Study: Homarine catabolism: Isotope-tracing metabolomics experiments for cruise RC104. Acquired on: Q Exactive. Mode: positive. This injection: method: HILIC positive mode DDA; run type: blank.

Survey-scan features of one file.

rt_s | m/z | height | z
206 | 169.1334 | 5.6e3 | -
208 | 148.0965 | 5.9e3 | -
208 | 125.0822 | 5.3e3 | -
210 | 153.0505 | 6.6e3 | -
210 | 268.1540 | 6.0e3 | -
210 | 149.0134 | 5.9e3 | -
210 | 122.0713 | 5.7e3 | -
211 | 134.0811 | 1.9e4 | -
211 | 280.1387 | 5.7e3 | -
213 | 139.0725 | 1.4e4 | -
213 | 364.0220 | 6.2e3 | -
214 | 270.1544 | 8.9e3 | -
214 | 211.1691 | 6.4e3 | -
214 | 399.3575 | 5.6e3 | -
214 | 222.1122 | 5.5e3 | -
216 | 109.0843 | 6.3e3 | -
216 | 84.0671 | 5.4e3 | -
219 | 188.1279 | 1.5e4 | -
219 | 257.0628 | 1.2e4 | -
219 | 213.0929 | 6.7e3 | -
220 | 295.0187 | 6.4e3 | -
220 | 312.2290 | 5.9e3 | -
220 | 253.1278 | 5.9e3 | -
220 | 126.0546 | 5.8e3 | -
220 | 340.3480 | 5.7e3 | -
221 | 493.3265 | 7.8e3 | -
221 | 233.1857 | 7.4e3 | -
221 | 171.0988 | 6.9e3 | -
221 | 385.3612 | 5.4e3 | -
223 | 151.1157 | 2.5e4 | -
223 | 124.0412 | 2.3e4 | -
223 | 223.1174 | 2.1e4 | -
223 | 67.0297 | 5.3e3 | -
223 | 172.2058 | 5.3e3 | -
223 | 347.3052 | 5.2e3 | -
225 | 240.1439 | 1.0e4 | -
226 | 225.1958 | 6.9e3 | -
228 | 215.0890 | 1.0e4 | -
228 | 278.2022 | 9.6e3 | -
229 | 205.1069 | 1.3e4 | -
229 | 191.1640 | 5.3e3 | -
229 | 125.0961 | 5.3e3 | -
230 | 193.0082 | 1.9e4 | -
230 | 216.0662 | 8.1e3 | -
230 | 282.1179 | 7.6e3 | -
230 | 213.1384 | 6.5e3 | -
230 | 310.1492 | 5.5e3 | -
230 | 179.1177 | 5.3e3 | -
232 | 372.2488 | 1.3e4 | -
232 | 121.0237 | 1.2e4 | -
232 | 258.2788 | 9.5e3 | -
232 | 83.0468 | 6.3e3 | -
232 | 230.1384 | 6.0e3 | -
233 | 213.0942 | 7.0e3 | -
233 | 170.0922 | 6.7e3 | -
235 | 83.0658 | 1.5e4 | -
235 | 128.0706 | 1.5e4 | -
235 | 98.0604 | 1.3e4 | -
235 | 227.1387 | 6.1e3 | -
235 | 85.0676 | 6.0e3 | -
236 | 111.0443 | 1.1e4 | -
236 | 127.0502 | 5.4e3 | -
238 | 145.0970 | 2.0e4 | -
238 | 83.0558 | 1.4e4 | -
238 | 123.0792 | 7.4e3 | -
238 | 238.1799 | 5.4e3 | -
239 | 124.0394 | 1.6e4 | -
239 | 102.0665 | 5.6e3 | -
239 | 83.2571 | 5.5e3 | -
239 | 157.1698 | 5.3e3 | -
241 | 213.1596 | 6.0e3 | -
241 | 217.1058 | 5.5e3 | -
242 | 82.8653 | 5.6e3 | -
242 | 207.0589 | 5.4e3 | -
244 | 340.3480 | 6.0e3 | -
244 | 233.1898 | 5.6e3 | -
244 | 120.0809 | 5.2e3 | -
245 | 217.1584 | 7.7e3 | -
245 | 122.0714 | 5.7e3 | -
247 | 195.1227 | 2.2e4 | -
247 | 259.1690 | 7.9e3 | -
247 | 272.2580 | 7.7e3 | -
247 | 174.1124 | 6.8e3 | -
247 | 170.1538 | 6.6e3 | -
247 | 124.1032 | 5.4e3 | -
248 | 275.1751 | 9.8e3 | -
248 | 156.9541 | 7.3e3 | -
248 | 371.3627 | 6.8e3 | -
248 | 445.1643 | 5.4e3 | -
249 | 367.3314 | 8.0e3 | -
249 | 246.2425 | 7.0e3 | -
251 | 106.0421 | 1.2e4 | -
251 | 212.1644 | 6.1e3 | -
253 | 146.0810 | 6.3e3 | -
253 | 396.3579 | 6.0e3 | -
253 | 166.9748 | 5.4e3 | -
254 | 218.1538 | 5.8e3 | -
254 | 196.0802 | 5.5e3 | -
254 | 268.1540 | 5.5e3 | -
255 | 83.0661 | 1.3e4 | -
257 | 262.1435 | 7.9e3 | -
257 | 200.2008 | 6.5e3 | -
260 | 202.2164 | 1.1e4 | -
260 | 232.1541 | 9.1e3 | -
261 | 129.1022 | 7.0e3 | -
261 | 125.0903 | 5.8e3 | -
261 | 155.0675 | 5.3e3 | -
263 | 186.1851 | 7.6e3 | -
263 | 136.9708 | 5.4e3 | -
267 | 400.8869 | 1.1e4 | -
267 | 163.0963 | 7.2e3 | -
267 | 213.0940 | 6.6e3 | -
267 | 312.2290 | 5.6e3 | -
269 | 227.1540 | 8.1e3 | -
269 | 193.0946 | 7.6e3 | -
269 | 347.3052 | 6.5e3 | -
269 | 302.3049 | 6.2e3 | -
269 | 250.9875 | 5.5e3 | -
269 | 182.1902 | 5.3e3 | -
270 | 162.1105 | 5.5e3 | -
272 | 117.1024 | 1.6e4 | -
273 | 122.0714 | 5.4e3 | -
273 | 93.0343 | 5.2e3 | -
275 | 324.2165 | 8.2e3 | -
275 | 680.4794 | 7.9e3 | -
275 | 181.1626 | 7.2e3 | -
275 | 163.0752 | 5.2e3 | -
275 | 318.2999 | 5.2e3 | -
276 | 392.2870 | 9.0e3 | -
276 | 145.1415 | 7.6e3 | -
276 | 304.2842 | 7.4e3 | -
277 | 121.0887 | 6.7e3 | -
277 | 73.0654 | 5.6e3 | -
279 | 246.2425 | 6.3e3 | -
280 | 137.0684 | 2.5e4 | -
280 | 384.4023 | 1.3e4 | -
280 | 258.1696 | 9.6e3 | -
280 | 114.1109 | 6.6e3 | -
280 | 184.8888 | 5.5e3 | -
280 | 209.1535 | 5.3e3 | -
280 | 160.9013 | 5.2e3 | -
282 | 141.0882 | 2.6e4 | -
282 | 192.0765 | 1.6e4 | -
282 | 353.3521 | 6.4e3 | -
282 | 191.1640 | 5.7e3 | -
283 | 112.0620 | 2.1e4 | -
283 | 95.0495 | 8.0e3 | -
283 | 79.9903 | 5.3e3 | -
285 | 186.2215 | 6.6e3 | -
285 | 147.9835 | 6.2e3 | -
286 | 148.0343 | 6.0e3 | -
288 | 140.9589 | 7.1e3 | -
288 | 108.0576 | 5.9e3 | -
288 | 160.1331 | 5.4e3 | -
289 | 188.0268 | 5.8e3 | -
291 | 183.1603 | 5.2e3 | -
292 | 186.1963 | 5.4e3 | -
294 | 140.1432 | 2.0e4 | -
294 | 148.0964 | 7.3e3 | -
294 | 157.0283 | 5.3e3 | -
295 | 120.1020 | 1.6e4 | -
295 | 268.1037 | 1.2e4 | -
295 | 708.5106 | 8.8e3 | -
295 | 213.1595 | 5.9e3 | -
297 | 610.1832 | 6.4e3 | -
297 | 209.1647 | 5.2e3 | -
298 | 184.1807 | 5.7e3 | -
300 | 420.3313 | 8.8e3 | -
300 | 231.9290 | 6.0e3 | -
300 | 217.1069 | 5.8e3 | -
300 | 242.2475 | 5.2e3 | -
303 | 124.0757 | 6.1e3 | -
303 | 212.1643 | 5.4e3 | -
304 | 247.1650 | 7.7e3 | -
306 | 362.8990 | 9.3e3 | -
306 | 428.2750 | 8.9e3 | -
307 | 209.0518 | 2.5e4 | -
307 | 520.3546 | 1.2e4 | -
307 | 174.1851 | 8.1e3 | -
307 | 324.0734 | 5.8e3 | -
309 | 300.9975 | 1.3e4 | -
309 | 427.1076 | 8.2e3 | -
309 | 225.0292 | 7.9e3 | -
309 | 98.0604 | 5.4e3 | -
310 | 319.0542 | 2.5e4 | -
310 | 277.9216 | 1.8e4 | -
310 | 168.0253 | 9.3e3 | -
310 | 242.2475 | 5.4e3 | -
310 | 489.0092 | 5.4e3 | -
313 | 148.0966 | 1.8e4 | -
313 | 131.0427 | 9.4e3 | -
313 | 179.0636 | 7.5e3 | -
313 | 206.1902 | 6.7e3 | -
315 | 195.1226 | 1.7e4 | -
315 | 109.0844 | 7.5e3 | -
315 | 140.0817 | 7.0e3 | -
315 | 170.1538 | 6.0e3 | -
316 | 259.1649 | 2.1e4 | -
316 | 208.9182 | 1.3e4 | -
316 | 182.0811 | 1.1e4 | -
